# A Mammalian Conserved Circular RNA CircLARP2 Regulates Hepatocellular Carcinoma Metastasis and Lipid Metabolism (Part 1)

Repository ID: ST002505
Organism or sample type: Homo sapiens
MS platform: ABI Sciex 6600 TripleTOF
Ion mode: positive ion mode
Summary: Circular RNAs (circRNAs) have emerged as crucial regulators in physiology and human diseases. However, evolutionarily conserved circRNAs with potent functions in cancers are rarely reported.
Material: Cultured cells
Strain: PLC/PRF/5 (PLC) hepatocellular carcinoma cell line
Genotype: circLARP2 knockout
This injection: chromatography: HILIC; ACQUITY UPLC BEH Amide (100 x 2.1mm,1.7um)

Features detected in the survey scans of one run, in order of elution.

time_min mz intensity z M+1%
5.25 1089.692 9.3e3 - -
5.25 691.486 9.1e3 - -
5.25 937.501 9.0e3 - -
5.25 870.351 4.8e3 - -
5.25 1124.345 3.8e3 3 111
5.25 692.000 3.7e3 - -
5.25 1179.349 3.4e3 - -
5.25 988.003 3.1e3 - -
5.25 72.371 2.8e3 - -
5.25 1015.341 2.7e3 - -
5.25 987.683 2.4e3 - -
5.25 1097.678 2.4e3 - -
5.26 1034.358 1.9e4 1 22
5.26 1061.692 1.8e4 - -
5.26 979.686 1.7e4 1 32
5.26 1062.360 9.5e3 - -
5.26 1117.360 6.6e3 - -
5.26 1050.027 4.4e3 - -
5.26 1125.017 3.5e3 - -
5.26 1191.780 3.2e3 - -
5.26 561.005 3.2e3 - -
5.26 1184.023 3.2e3 - -
5.26 1172.365 3.0e3 - -
5.26 886.038 3.0e3 - -
5.26 104.673 2.6e3 - -
5.26 871.028 2.6e3 - -
5.27 846.023 1.1e4 - -
5.27 762.519 6.1e3 - -
5.27 898.349 5.3e3 - -
5.27 315.005 4.6e3 - -
5.27 922.132 4.2e3 - -
5.28 1198.700 1.6e4 1 17
5.28 1035.026 1.2e4 - -
5.28 840.392 8.0e3 1 25
5.28 312.038 6.1e3 - -
5.28 233.059 5.3e3 - -
5.28 558.044 3.9e3 - -
5.28 1069.680 3.9e3 - -
5.28 799.524 3.7e3 - -
5.28 1042.339 3.4e3 - -
5.28 870.681 3.3e3 - -
5.28 72.356 2.9e3 - -
5.28 148.034 2.8e3 - -
5.29 896.000 2.2e4 1 29
5.29 691.494 9.2e3 - -
5.29 1007.695 7.4e3 - -
5.29 1062.696 5.6e3 - -
5.29 1179.019 5.1e3 - -
5.29 968.053 3.2e3 - -
5.29 640.049 2.3e3 - -
5.30 926.522 1.1e4 - -
5.30 1049.529 8.9e3 - -
5.30 773.995 5.2e3 - -
5.30 527.491 3.3e3 - -
5.30 1097.345 3.3e3 - -
5.30 190.004 3.1e3 - -
5.30 1042.687 3.0e3 - -
5.30 513.407 1.8e4 1 19
5.30 518.013 1.8e4 1 12
5.30 1183.011 1.4e4 - -
5.30 1171.368 1.3e4 - -
5.30 978.505 1.3e4 - -
5.30 105.995 1.3e4 - -
5.30 431.662 1.2e4 1 21
5.30 1101.003 1.2e4 - -
5.30 803.516 1.1e4 - -
5.30 1089.360 1.1e4 - -
5.30 758.643 9.1e3 - -
5.30 436.005 6.2e3 - -
5.30 1199.364 6.1e3 - -
5.30 762.512 5.4e3 - -
5.30 732.995 5.2e3 - -
5.30 1003.883 4.6e3 1 43
5.30 847.024 3.8e3 - -
5.30 561.020 3.8e3 - -
5.30 855.992 3.7e3 - -
5.30 818.967 3.5e3 - -
5.30 1085.621 3.2e3 - -
5.30 769.009 3.0e3 - -
5.30 892.007 2.3e3 - -
5.30 759.637 2.3e3 - -
5.31 979.006 4.4e3 - -
5.31 1151.699 2.6e3 - -
5.31 683.016 2.3e3 - -
5.31 973.998 2.3e3 - -
5.32 600.014 1.1e4 - -
5.32 353.004 9.0e3 - -
5.32 570.050 3.0e3 - -
5.32 974.012 2.9e3 - -
5.32 718.969 2.5e3 - -
5.32 268.170 1.7e4 - -
5.32 650.491 1.1e4 - -
5.32 277.089 5.9e3 - -
5.32 1032.987 5.4e3 - -
5.32 747.000 4.8e3 1 21
5.32 144.050 3.1e3 - -
5.34 532.984 5.1e3 - -
5.34 804.061 5.0e3 - -
5.34 828.997 3.8e3 - -
5.34 942.003 2.6e3 - -
5.35 785.985 1.0e4 - -
5.35 826.489 2.6e3 - -
5.36 186.420 1.0e4 - -
5.36 1173.043 5.6e3 - -
5.36 572.957 5.0e3 - -
5.36 650.991 4.4e3 - -
5.36 1061.023 3.7e3 - -
5.36 272.006 3.3e3 - -
5.36 299.005 2.8e3 - -
5.36 1184.009 2.8e3 - -
5.36 545.013 2.5e3 - -
5.37 383.042 6.3e3 - -
5.37 345.012 3.1e3 - -
5.38 1059.997 1.1e4 - -
5.38 629.044 7.5e3 1 21
5.38 978.500 7.1e3 - -
5.38 547.044 5.0e3 - -
5.38 678.018 4.3e3 - -
5.38 900.969 3.8e3 - -
5.38 1097.006 3.6e3 - -
5.38 490.954 3.1e3 - -
5.38 871.998 3.1e3 - -
5.38 584.983 2.6e3 - -
5.38 793.051 2.3e3 - -
5.39 526.984 2.1e4 - -
5.39 814.500 1.1e4 1 19
5.39 375.962 1.1e4 - -
5.39 773.494 9.9e3 - -
5.39 732.490 9.3e3 - -
5.39 350.012 7.6e3 - -
5.39 432.011 5.9e3 - -
5.39 953.994 2.4e3 - -
5.40 1194.987 1.6e4 - -
5.40 514.016 6.2e3 - -
5.40 868.982 5.6e3 - -
5.40 940.996 5.5e3 1 28
5.40 596.021 5.2e3 - -
5.40 1153.984 4.5e3 - -
5.40 328.025 3.6e3 - -
5.40 664.996 3.5e3 - -
5.40 818.970 3.3e3 - -
5.40 324.037 3.3e3 - -
5.40 951.987 3.2e3 - -
5.40 544.026 3.0e3 - -
5.40 570.044 3.0e3 - -
5.40 789.986 2.9e3 - -
5.40 595.974 2.8e3 - -
5.40 1196.993 2.6e3 - -
5.40 755.027 2.5e3 - -
5.40 696.984 2.5e3 - -
5.41 936.995 1.4e4 - -
5.41 609.491 9.4e3 - -
5.41 858.988 9.1e3 1 31
5.41 390.991 5.5e3 - -
5.41 472.991 4.9e3 - -
5.41 1022.998 4.0e3 1 51
5.41 1031.488 3.8e3 - -
5.41 426.985 2.9e3 - -
5.41 582.991 2.9e3 - -
5.41 298.022 2.4e3 - -
5.41 777.986 2.4e3 - -
5.41 120.103 2.3e3 - -
5.42 826.475 7.8e3 - -
5.42 1071.980 6.6e3 1 25
5.42 326.054 3.4e3 - -
5.42 418.986 3.1e3 - -
5.42 855.997 2.9e3 1 72
5.42 636.971 2.9e3 - -
5.42 1195.486 2.7e3 - -
5.42 780.983 2.6e3 - -
5.42 666.982 2.4e3 - -
5.42 162.049 2.4e3 - -
5.42 1064.976 2.3e3 - -
5.43 907.978 1.0e4 2 66
5.43 989.982 8.2e3 1 33
5.43 293.961 7.0e3 - -
5.43 867.481 6.0e3 - -
5.43 232.167 5.7e3 - -
5.43 226.045 4.6e3 - -
5.43 990.488 4.5e3 2 61
5.43 654.958 3.4e3 - -
5.43 1113.488 3.3e3 - -
5.43 299.008 3.2e3 - -
5.43 285.973 3.1e3 - -
5.43 572.069 2.7e3 - -
5.43 390.048 2.7e3 - -
5.43 883.963 2.4e3 - -
5.44 743.972 1.7e4 1 20
5.44 776.985 8.0e3 - -
5.44 532.980 5.2e3 1 22
5.44 1083.966 4.9e3 1 37
5.44 949.481 4.8e3 - -
5.44 1165.970 3.3e3 2 92
5.44 657.974 2.9e3 - -
5.44 1043.462 2.7e3 2 66
5.44 494.030 2.5e3 - -
5.44 609.986 2.5e3 1 59
5.44 1128.956 2.4e3 - -
5.46 825.975 1.5e4 1 20
5.46 960.961 6.9e3 1 26
